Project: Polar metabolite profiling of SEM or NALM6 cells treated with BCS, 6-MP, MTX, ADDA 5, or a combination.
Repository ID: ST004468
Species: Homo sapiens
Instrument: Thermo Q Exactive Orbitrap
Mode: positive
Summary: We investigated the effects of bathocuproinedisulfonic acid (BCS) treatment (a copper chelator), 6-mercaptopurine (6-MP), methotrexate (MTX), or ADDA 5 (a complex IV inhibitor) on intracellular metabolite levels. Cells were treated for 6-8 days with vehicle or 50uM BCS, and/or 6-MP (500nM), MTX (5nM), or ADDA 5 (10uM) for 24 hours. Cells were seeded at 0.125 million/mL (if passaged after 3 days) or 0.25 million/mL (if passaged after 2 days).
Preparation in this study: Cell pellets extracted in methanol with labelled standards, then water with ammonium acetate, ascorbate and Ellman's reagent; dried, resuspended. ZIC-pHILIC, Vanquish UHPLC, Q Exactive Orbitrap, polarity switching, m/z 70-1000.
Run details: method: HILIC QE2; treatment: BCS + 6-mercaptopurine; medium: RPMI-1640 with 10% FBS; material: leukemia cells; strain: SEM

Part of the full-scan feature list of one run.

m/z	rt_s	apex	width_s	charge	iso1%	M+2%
177.043	520	7.3e5	10	-	-	-
179.041	520	7.0e5	9	-	-	-
184.024	520	6.8e5	16	-	-	-
719.057	520	6.5e5	10	-	-	-
285.046	520	6.0e5	9	-	-	-
393.050	520	5.9e5	9	-	-	-
391.053	520	5.7e5	10	-	-	-
497.059	520	5.7e5	9	-	-	-
239.139	520	5.6e5	32	-	-	-
157.013	520	5.3e5	10	-	-	-
144.029	520	5.0e5	19	-	-	-
189.051	520	4.9e5	18	-	-	-
442.059	520	4.7e5	9	-	-	-
283.049	520	3.8e5	9	-	-	-
396.113	520	3.6e5	13	-	-	-
450.047	520	3.5e5	9	-	-	-
205.082	520	3.4e5	19	-	-	-
139.003	520	3.1e5	9	-	-	-
287.044	520	3.1e5	7	-	-	-
113.023	520	2.9e5	21	-	-	-
227.066	520	2.8e5	34	-	-	-
389.056	520	2.7e5	9	-	-	-
350.108	520	2.4e5	34	-	-	-
155.034	520	2.3e5	24	-	-	-
150.128	520	2.3e5	60	-	-	-
207.061	520	2.3e5	25	-	-	-
663.453	520	2.0e5	41	-	-	-
172.024	520	2.0e5	28	-	-	-
183.029	520	1.8e5	22	-	-	-
222.061	520	1.8e5	22	-	-	-
277.199	520	1.8e5	75	-	-	-
248.040	520	1.7e5	6	-	-	-
316.102	520	1.7e5	16	-	-	-
410.072	520	1.6e5	10	-	-	-
151.039	520	1.4e5	10	-	-	-
446.053	521	1.5e6	9	-	-	-
275.076	521	1.4e6	31	-	-	-
310.113	521	7.5e5	13	-	-	-
206.102	521	6.9e5	24	-	-	-
366.132	521	6.8e5	10	-	-	-
349.124	521	6.2e5	12	-	-	-
501.053	521	5.5e5	9	-	-	-
315.068	521	5.4e5	18	-	-	-
84.044	521	4.8e5	41	-	-	-
111.008	521	4.6e5	19	-	-	-
707.074	521	3.6e5	13	-	-	-
182.045	521	3.4e5	34	-	-	-
146.165	521	3.3e5	28	-	-	-
395.046	521	3.2e5	9	-	-	-
194.085	521	3.1e5	38	-	-	-
204.064	521	2.9e5	7	-	-	-
197.045	521	2.9e5	22	-	-	-
174.998	521	2.9e5	9	-	-	-
181.038	521	2.6e5	9	-	-	-
503.050	521	2.6e5	9	-	-	-
495.062	521	2.1e5	6	-	-	-
145.050	521	2.1e5	9	-	-	-
141.029	521	1.9e5	7	-	-	-
158.165	521	1.7e5	25	-	-	-
141.018	521	1.7e5	18	-	-	-
128.071	521	1.6e5	12	-	-	-
178.159	521	1.3e5	37	-	-	-
122.096	523	1.1e6	256	-	-	-
170.045	523	9.5e5	7	-	-	-
149.035	523	4.5e5	12	-	-	-
168.049	523	4.5e5	12	-	-	-
124.073	523	3.6e5	10	-	-	-
111.019	523	3.2e5	9	-	-	-
332.146	523	3.1e5	12	-	-	-
310.124	523	2.5e5	16	-	-	-
415.082	523	2.3e5	40	-	-	-
390.102	523	1.8e5	23	-	-	-
220.072	523	1.5e5	9	-	-	-
190.061	523	1.4e5	10	-	-	-
114.055	524	1.2e6	18	-	-	-
412.117	524	4.4e5	6	-	-	-
136.112	524	2.7e5	101	-	-	-
328.114	524	2.1e5	13	-	-	-
227.183	524	1.7e5	35	-	-	-
151.050	524	1.5e5	13	-	-	-
161.096	524	1.3e5	26	-	-	-
241.022	524	1.2e5	7	-	-	-
335.037	524	1.2e5	16	-	-	-
255.058	526	1.2e6	10	-	-	-
176.092	526	3.1e5	15	-	-	-
106.086	526	2.5e5	38	-	-	-
141.999	526	2.0e5	15	-	-	-
163.112	526	1.4e5	31	-	-	-
421.335	526	1.3e5	12	-	-	-
132.071	527	7.8e5	15	-	-	-
235.081	527	2.5e5	12	-	-	-
321.129	527	1.8e5	43	-	-	-
721.505	527	1.2e5	25	-	-	-
322.124	528	6.9e5	12	-	-	-
294.109	528	6.3e5	12	-	-	-
86.096	528	1.9e5	6	-	-	-
123.100	528	1.7e5	31	-	-	-
190.050	528	1.7e5	32	-	-	-
280.092	530	8.4e5	16	-	-	-
125.000	530	7.1e5	15	-	-	-
135.096	530	3.2e5	15	-	-	-
199.060	530	2.9e5	19	-	-	-
164.091	530	2.7e5	21	-	-	-
295.113	530	2.6e5	65	-	-	-
405.113	530	2.5e5	51	-	-	-
221.077	530	2.5e5	18	-	-	-
424.144	530	2.2e5	13	-	-	-
581.993	530	1.9e5	15	-	-	-
454.119	530	1.8e5	34	-	-	-
189.037	530	1.7e5	10	-	-	-
270.102	530	1.7e5	85	-	-	-
98.984	530	1.6e5	6	-	-	-
181.050	530	1.5e5	16	-	-	-
380.167	530	1.4e5	22	-	-	-
120.044	530	1.3e5	10	-	-	-
184.073	531	1.3e6	21	-	-	-
296.097	531	1.3e6	21	1	12	-
363.070	531	4.8e5	10	-	-	-
259.107	531	4.7e5	15	-	-	-
666.131	531	4.3e5	10	1	27	-
314.107	531	3.9e5	25	-	-	-
211.019	531	2.1e5	12	-	-	-
358.114	531	1.7e5	9	-	-	-
358.072	531	1.7e5	29	-	-	-
239.149	531	1.6e5	28	-	-	-
432.143	531	1.3e5	9	-	-	-
130.159	531	1.2e5	25	-	-	-
71.073	531	1.2e5	12	-	-	-
319.064	533	9.9e5	40	-	-	-
159.076	533	7.5e5	13	-	-	-
113.035	533	5.4e5	22	-	-	-
98.984	533	2.3e5	7	-	-	-
385.051	533	2.1e5	10	-	-	-
297.069	533	1.6e5	16	-	-	-
433.331	533	1.5e5	69	-	-	-
293.010	533	1.4e5	13	-	-	-
414.060	533	1.3e5	16	-	-	-
198.185	533	1.2e5	24	-	-	-
293.086	534	1.1e6	34	-	-	-
110.071	534	1.0e6	24	-	-	-
258.099	534	8.1e5	15	-	-	-
258.095	534	7.9e5	15	-	-	-
309.129	534	5.9e5	16	-	-	-
213.048	534	5.2e5	26	-	-	-
315.081	534	4.6e5	13	-	-	-
390.060	534	3.8e5	19	-	-	-
405.208	534	3.0e5	13	-	-	-
322.113	534	2.0e5	26	-	-	-
284.076	534	2.0e5	19	-	-	-
221.113	536	3.3e5	31	-	-	-
282.081	536	2.3e5	47	-	-	-
395.015	536	1.7e5	19	-	-	-
266.065	536	1.5e5	12	-	-	-
339.102	536	1.3e5	9	-	-	-
113.071	536	1.3e5	9	-	-	-
247.092	537	1.3e6	15	1	12	-
155.045	537	1.2e6	12	-	-	-
408.113	537	9.2e5	24	1	17	-
164.085	537	6.6e5	24	-	-	-
240.108	537	3.7e5	28	-	-	-
244.190	537	3.1e5	66	-	-	-
334.124	537	1.6e5	13	-	-	-
279.091	537	1.5e5	23	-	-	-
406.097	537	1.3e5	23	-	-	-
244.081	537	1.3e5	18	-	-	-
223.092	539	1.0e6	15	-	-	-
290.087	539	6.2e5	19	-	-	-
207.098	539	4.8e5	15	-	-	-
285.105	539	3.1e5	12	-	-	-
194.052	539	3.0e5	13	-	-	-
281.097	539	2.8e5	13	-	-	-
210.097	539	2.1e5	31	-	-	-
380.081	539	1.4e5	16	-	-	-
431.079	539	1.2e5	15	-	-	-
214.032	540	1.0e6	12	-	-	-
419.081	540	8.3e5	19	1	17	-
383.012	540	1.8e5	7	-	-	-
428.093	540	1.6e5	16	-	-	-
182.052	540	1.3e5	13	-	-	-
391.098	542	9.5e5	10	1	17	-
459.074	542	4.1e5	15	1	25	-
582.989	542	3.6e5	18	-	-	-
316.064	542	3.3e5	12	-	-	-
119.045	542	3.0e5	16	-	-	-
379.086	542	2.8e5	12	-	-	-
384.091	542	1.4e5	21	-	-	-
279.118	542	1.4e5	15	-	-	-
355.068	543	8.8e5	28	1	16	-
248.035	543	4.8e5	9	-	-	-
339.108	543	4.4e5	7	-	-	-
175.043	543	3.1e5	40	-	-	-
237.108	543	1.7e5	18	-	-	-
370.052	543	1.4e5	7	-	-	-
72.081	545	3.4e5	18	-	-	-
123.040	545	2.8e5	26	-	-	-
164.067	545	1.6e5	25	-	-	-
361.087	545	1.5e5	16	-	-	-
192.040	545	1.3e5	7	-	-	-
136.062	546	6.2e5	18	-	-	-
189.196	546	2.6e5	22	-	-	-
399.250	546	1.7e5	28	-	-	-
307.113	546	1.4e5	21	-	-	-
200.184	546	1.3e5	24	-	-	-
243.097	548	5.1e5	10	-	-	-
686.097	548	4.0e5	10	-	-	-
374.130	548	3.5e5	10	-	-	-
128.143	548	1.5e5	26	-	-	-
123.055	549	8.6e5	18	-	-	-
173.056	549	8.4e5	31	-	-	-
73.790	549	5.2e5	12	-	-	-
332.561	549	3.7e5	7	-	-	-
626.978	549	2.7e5	22	-	-	-
169.986	549	1.7e5	7	-	-	-
191.164	549	1.6e5	16	-	-	-
437.092	550	1.1e6	18	1	17	-
110.027	550	8.3e5	13	-	-	-
236.076	550	8.3e5	13	-	-	-
130.042	550	7.7e5	15	-	-	-
169.058	550	4.7e5	15	-	-	-
789.129	550	4.4e5	7	-	-	-
85.052	550	3.1e5	10	-	-	-
147.095	550	2.6e5	19	-	-	-
848.131	550	2.5e5	12	-	-	-
172.141	550	2.0e5	12	-	-	-
73.789	550	1.6e5	16	-	-	-
181.097	550	1.3e5	13	-	-	-
183.040	552	1.0e6	16	-	-	-
148.004	552	5.6e5	15	-	-	-
147.123	552	4.2e5	13	-	-	-
428.036	552	2.8e5	10	-	-	-
542.069	552	1.9e5	16	-	-	-
398.033	552	1.7e5	7	-	-	-
164.144	552	1.4e5	32	-	-	-
88.076	553	8.4e5	394	-	-	-
153.029	553	5.1e5	12	-	-	-
251.036	553	5.1e5	12	-	-	-
85.052	553	4.3e5	13	-	-	-
130.040	553	4.2e5	10	-	-	-
130.012	553	4.0e5	12	-	-	-
167.048	553	3.6e5	13	-	-	-
250.111	553	3.1e5	34	-	-	-
507.126	553	2.1e5	15	-	-	-
108.011	555	2.6e5	12	-	-	-
333.065	555	2.4e5	15	-	-	-
80.049	555	2.2e5	20	-	-	-
391.018	555	2.0e5	23	-	-	-
82.065	555	1.8e5	9	-	-	-
112.039	556	4.5e5	23	-	-	-
75.031	556	2.6e5	10	-	-	-
163.133	556	1.9e5	81	-	-	-
165.029	556	1.9e5	13	-	-	-
73.028	556	1.5e5	9	-	-	-
310.039	556	1.4e5	16	-	-	-
393.082	556	1.4e5	20	-	-	-
219.061	558	1.4e6	15	-	-	-
85.048	558	1.2e6	16	-	-	-
129.066	558	7.5e5	15	-	-	-
147.086	558	5.6e5	15	-	-	-
394.078	558	5.0e5	25	-	-	-
368.082	558	4.5e5	18	-	-	-
269.106	558	1.8e5	31	-	-	-
420.318	558	1.6e5	45	-	-	-
365.082	559	4.3e5	15	-	-	-
147.056	559	3.2e5	15	-	-	-
486.071	559	2.9e5	16	-	-	-
376.042	559	2.4e5	20	-	-	-
159.029	559	2.2e5	20	-	-	-
373.037	559	2.0e5	13	-	-	-
202.054	559	1.7e5	15	-	-	-
377.028	559	1.5e5	9	-	-	-
84.047	559	1.3e5	15	-	-	-
416.066	561	4.1e5	20	-	-	-
473.119	561	3.3e5	12	-	-	-
456.059	561	3.1e5	26	-	-	-
284.029	561	2.9e5	16	-	-	-
363.062	561	2.1e5	20	-	-	-
163.112	561	1.6e5	57	-	-	-
370.097	561	1.6e5	15	-	-	-
363.102	561	1.5e5	20	-	-	-
174.076	561	1.3e5	19	-	-	-
133.056	562	2.1e5	16	-	-	-
216.063	562	1.5e5	7	-	-	-
472.129	562	1.4e5	25	-	-	-
130.159	562	1.4e5	10	-	-	-
95.013	564	1.3e6	19	-	-	-
517.130	564	6.6e5	13	-	-	-
222.061	564	6.4e5	25	-	-	-
361.182	564	3.2e5	18	-	-	-
130.089	564	3.0e5	10	-	-	-
255.017	564	2.9e5	18	-	-	-
334.075	564	2.1e5	31	-	-	-
414.060	564	1.6e5	13	-	-	-
201.087	564	1.6e5	22	-	-	-
328.065	564	1.3e5	16	-	-	-
262.092	564	1.3e5	10	-	-	-
74.024	565	8.5e5	12	-	-	-
493.110	565	8.3e5	12	1	25	-
276.998	565	5.8e5	15	-	-	-
217.082	565	2.5e5	20	-	-	-
189.087	565	1.9e5	23	-	-	-
118.050	565	1.7e5	35	-	-	-
70.029	565	1.6e5	10	-	-	-
199.071	565	1.6e5	16	-	-	-
117.102	565	1.6e5	66	-	-	-
375.050	565	1.6e5	32	-	-	-
259.092	565	1.4e5	20	-	-	-
446.107	565	1.4e5	10	-	-	-
394.106	565	1.4e5	13	-	-	-
376.068	565	1.4e5	22	-	-	-
215.066	567	1.4e6	16	-	-	-
88.039	567	1.3e6	12	-	-	-
378.083	567	1.3e6	19	-	-	-
227.066	567	1.2e6	10	-	-	-
136.060	567	1.1e6	10	-	-	-
197.056	567	9.3e5	12	-	-	-
375.040	567	8.1e5	23	-	-	-
237.006	567	6.0e5	15	-	-	-
365.105	567	5.7e5	13	-	-	-
134.058	567	5.2e5	10	-	-	-
551.073	567	5.2e5	23	1	46	-
447.104	567	4.7e5	10	-	-	-
113.023	567	4.5e5	18	-	-	-
264.084	567	4.0e5	9	-	-	-
308.097	567	3.8e5	18	-	-	-
209.056	567	3.8e5	12	-	-	-
111.008	567	3.6e5	22	-	-	-
342.102	567	3.0e5	13	-	-	-
267.061	567	2.2e5	15	-	-	-
363.114	567	2.2e5	18	-	-	-
492.114	567	2.0e5	7	-	-	-
270.054	567	1.7e5	15	-	-	-
137.071	567	1.6e5	18	-	-	-
393.113	567	1.4e5	15	-	-	-
228.050	567	1.4e5	12	-	-	-
320.097	567	1.4e5	6	-	-	-
395.027	567	1.3e5	10	-	-	-
348.092	567	1.2e5	19	-	-	-
382.042	568	1.1e6	15	-	-	-
322.076	568	1.1e6	19	1	13	-
90.055	568	8.6e5	12	-	-	-
291.082	568	6.2e5	13	-	-	-
666.131	568	6.0e5	15	1	25	-
399.012	568	4.3e5	13	-	-	-
218.066	568	4.0e5	15	-	-	-
157.061	568	3.7e5	16	-	-	-
246.061	568	3.5e5	10	-	-	-
350.108	568	2.7e5	13	-	-	-
381.113	568	2.3e5	16	-	-	-
274.103	568	2.3e5	20	-	-	-
311.050	568	2.3e5	13	-	-	-
351.043	568	2.2e5	12	-	-	-
197.045	568	2.0e5	19	-	-	-
461.016	568	1.7e5	7	-	-	-
183.077	568	1.6e5	15	-	-	-
351.103	568	1.5e5	7	-	-	-
338.071	568	1.3e5	12	-	-	-
113.035	568	1.2e5	15	-	-	-
210.061	569	1.4e6	16	-	-	-
199.021	569	1.3e6	15	-	-	-
190.071	569	1.0e6	10	-	-	-
329.061	569	8.6e5	12	-	-	-
304.064	569	7.3e5	10	-	-	-
87.044	569	6.1e5	13	-	-	-
303.082	569	5.9e5	12	-	-	-
86.060	569	5.9e5	15	-	-	-
320.061	569	5.7e5	10	-	-	-
257.076	569	5.6e5	13	-	-	-
339.103	569	5.5e5	13	-	-	-
214.032	569	5.2e5	16	-	-	-
230.027	569	5.0e5	12	-	-	-
318.081	569	4.8e5	16	-	-	-
155.045	569	4.5e5	13	-	-	-
213.048	569	4.4e5	9	-	-	-
377.087	569	3.7e5	16	-	-	-
234.061	569	3.4e5	16	-	-	-
312.092	569	3.4e5	22	-	-	-
188.055	569	3.4e5	15	-	-	-
187.024	569	3.2e5	9	-	-	-
415.083	569	2.8e5	12	-	-	-
743.088	569	2.7e5	10	-	-	-
100.076	569	2.7e5	15	-	-	-
352.087	569	2.6e5	16	-	-	-
189.051	569	2.2e5	18	-	-	-
540.045	569	2.1e5	10	-	-	-
216.050	569	2.1e5	18	-	-	-
356.058	569	2.0e5	15	-	-	-
360.092	569	1.9e5	20	-	-	-
252.071	569	1.9e5	10	-	-	-
258.054	569	1.9e5	18	-	-	-
239.066	569	1.9e5	9	-	-	-
342.042	569	1.8e5	9	-	-	-
146.980	569	1.8e5	28	-	-	-
460.054	569	1.5e5	16	-	-	-
289.103	569	1.5e5	16	-	-	-
145.061	569	1.5e5	40	-	-	-
229.082	569	1.4e5	13	-	-	-
347.107	569	1.4e5	13	-	-	-
208.081	569	1.4e5	19	-	-	-
363.091	569	1.3e5	16	-	-	-
377.118	569	1.3e5	23	-	-	-
